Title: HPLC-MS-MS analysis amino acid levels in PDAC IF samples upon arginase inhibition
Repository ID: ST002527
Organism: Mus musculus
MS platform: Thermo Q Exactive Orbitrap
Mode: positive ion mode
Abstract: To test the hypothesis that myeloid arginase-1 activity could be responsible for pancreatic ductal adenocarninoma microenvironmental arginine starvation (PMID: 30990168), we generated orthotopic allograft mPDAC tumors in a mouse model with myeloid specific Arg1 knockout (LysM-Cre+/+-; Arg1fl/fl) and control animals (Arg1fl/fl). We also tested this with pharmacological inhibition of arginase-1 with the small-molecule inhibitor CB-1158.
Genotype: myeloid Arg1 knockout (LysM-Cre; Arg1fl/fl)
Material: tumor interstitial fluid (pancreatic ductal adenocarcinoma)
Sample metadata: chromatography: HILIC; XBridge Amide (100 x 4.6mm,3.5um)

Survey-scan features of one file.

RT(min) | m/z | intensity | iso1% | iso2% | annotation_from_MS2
6.94 | 64.016 | 2.6e6 | 2 | - |
6.94 | 200.023 | 2.2e6 | - | - |
6.94 | 241.049 | 2.1e6 | 11 | - |
6.94 | 222.005 | 1.7e6 | 7 | - |
6.94 | 112.896 | 1.5e6 | - | - |
6.94 | 227.125 | 7.5e5 | - | - |
6.97 | 195.099 | 7.7e6 | 7 | - |
6.97 | 246.170 | 4.4e6 | 11 | - |
6.97 | 142.086 | 3.0e6 | 6 | - |
6.97 | 250.104 | 1.6e6 | 8 | - |
6.97 | 118.086 | 1.2e6 | - | - | C5H12NO2+
6.97 | 153.090 | 8.6e5 | - | - |
6.97 | 117.113 | 7.6e5 | - | - |
6.99 | 124.087 | 7.4e5 | 6 | - |
7.04 | 136.112 | 7.7e5 | 8 | - |
7.07 | 83.060 | 3.6e6 | - | - |
7.07 | 150.112 | 3.2e6 | 6 | - |
7.20 | 232.154 | 2.4e7 | 12 | 1 | C11H22NO4+
7.20 | 118.086 | 9.9e5 | - | - |
7.22 | 134.027 | 9.7e5 | 4 | 3 |
7.25 | 137.046 | 4.1e7 | 5 | - |
7.25 | 269.088 | 2.5e7 | 10 | 1 |
7.25 | 327.141 | 1.9e7 | 12 | 1 |
7.25 | 166.086 | 1.3e7 | - | - |
7.25 | 160.133 | 3.7e6 | 7 | - |
7.25 | 158.154 | 1.8e6 | 9 | - |
7.25 | 81.045 | 1.5e6 | - | - |
7.25 | 276.180 | 1.2e6 | 13 | - |
7.25 | 117.113 | 1.1e6 | 5 | - |
7.25 | 194.117 | 8.9e5 | - | - |
7.25 | 112.896 | 7.2e5 | - | - |
7.25 | 60.045 | 6.9e5 | - | - |
7.27 | 247.166 | 1.8e6 | 12 | - |
7.27 | 153.090 | 1.6e6 | 3 | 29 |
7.29 | 205.097 | 2.0e7 | 11 | 1 | Tryptophan, C11H12N2O2 [M+H]+
7.29 | 83.060 | 6.1e6 | - | - |
7.29 | 188.070 | 6.1e6 | 10 | - |
7.29 | 291.070 | 4.0e6 | 10 | - |
7.29 | 199.180 | 3.6e6 | 9 | - |
7.29 | 96.922 | 1.1e6 | - | - |
7.29 | 112.896 | 1.1e6 | - | - |
7.32 | 176.113 | 6.8e7 | 0 | - |
7.32 | 166.086 | 5.5e7 | 10 | - | C9H11NO2 [M+H]+
7.32 | 307.043 | 1.6e7 | 9 | 6 |
7.32 | 129.105 | 1.1e7 | - | - |
7.32 | 120.081 | 6.9e6 | 11 | - |
7.32 | 175.110 | 5.2e6 | - | - |
7.32 | 81.045 | 1.7e6 | - | - |
7.32 | 220.118 | 1.2e6 | 9 | - |
7.32 | 92.110 | 1.2e6 | - | - |
7.32 | 128.101 | 7.2e5 | - | - |
7.34 | 185.165 | 1.4e7 | 11 | - |
7.34 | 83.060 | 5.4e6 | - | - |
7.34 | 166.951 | 7.3e5 | - | - |
7.39 | 132.102 | 1.2e8 | 0 | - |
7.39 | 133.105 | 7.8e6 | 5 | - |
7.39 | 138.116 | 2.4e6 | - | - |
7.39 | 209.092 | 2.1e6 | 12 | - |
7.41 | 86.096 | 6.7e6 | 5 | - |
7.41 | 201.052 | 1.6e6 | 5 | - |
7.41 | 150.977 | 1.5e6 | 3 | - |
7.41 | 135.003 | 1.3e6 | - | - |
7.41 | 374.193 | 7.1e5 | 14 | - |
7.43 | 243.099 | 1.7e7 | 8 | 1 |
7.43 | 265.081 | 3.1e6 | 7 | 1 |
7.43 | 281.055 | 3.1e6 | 8 | 8 |
7.43 | 116.071 | 1.7e6 | - | - | C5H10NO2+
7.43 | 122.081 | 1.1e6 | - | - |
7.43 | 303.036 | 9.4e5 | 9 | 8 |
7.43 | 173.128 | 9.3e5 | - | - |
7.43 | 146.117 | 8.9e5 | 6 | - |
7.43 | 287.063 | 6.6e5 | 9 | - |
7.46 | 202.118 | 1.3e6 | 10 | - |
7.48 | 218.138 | 4.1e7 | 11 | 1 |
7.48 | 158.165 | 2.1e6 | 8 | - |
7.50 | 244.093 | 1.7e6 | 9 | - |
7.50 | 282.048 | 8.8e5 | - | - |
7.50 | 302.145 | 6.6e5 | 12 | - |
7.53 | 139.119 | 6.1e7 | - | - |
7.53 | 92.110 | 3.3e6 | - | - |
7.55 | 146.165 | 2.0e7 | 8 | - | spermidine, C7H19N3 [M+H]+
7.55 | 129.139 | 2.4e6 | 5 | - |
7.55 | 215.223 | 1.6e6 | 13 | - |
7.55 | 156.072 | 1.4e6 | - | - |
7.58 | 203.223 | 1.1e7 | 9 | 1 |
7.58 | 192.039 | 1.2e6 | 7 | 7 |
7.58 | 199.057 | 1.1e6 | - | - |
7.58 | 211.273 | 1.1e6 | 10 | - |
7.58 | 176.066 | 8.8e5 | - | - |
7.58 | 134.117 | 8.3e5 | 5 | - |
7.58 | 183.083 | 7.7e5 | - | - |
7.65 | 181.028 | 9.6e6 | 6 | - |
7.65 | 64.016 | 3.7e6 | 3 | - |
7.65 | 138.048 | 2.9e6 | - | - |
7.65 | 79.990 | 2.5e6 | - | - |
7.65 | 105.042 | 2.5e6 | 4 | - |
7.65 | 200.023 | 2.2e6 | - | - |
7.65 | 104.992 | 2.0e6 | - | - |
7.65 | 133.032 | 1.9e6 | 5 | 5 |
7.65 | 222.055 | 1.6e6 | - | - |
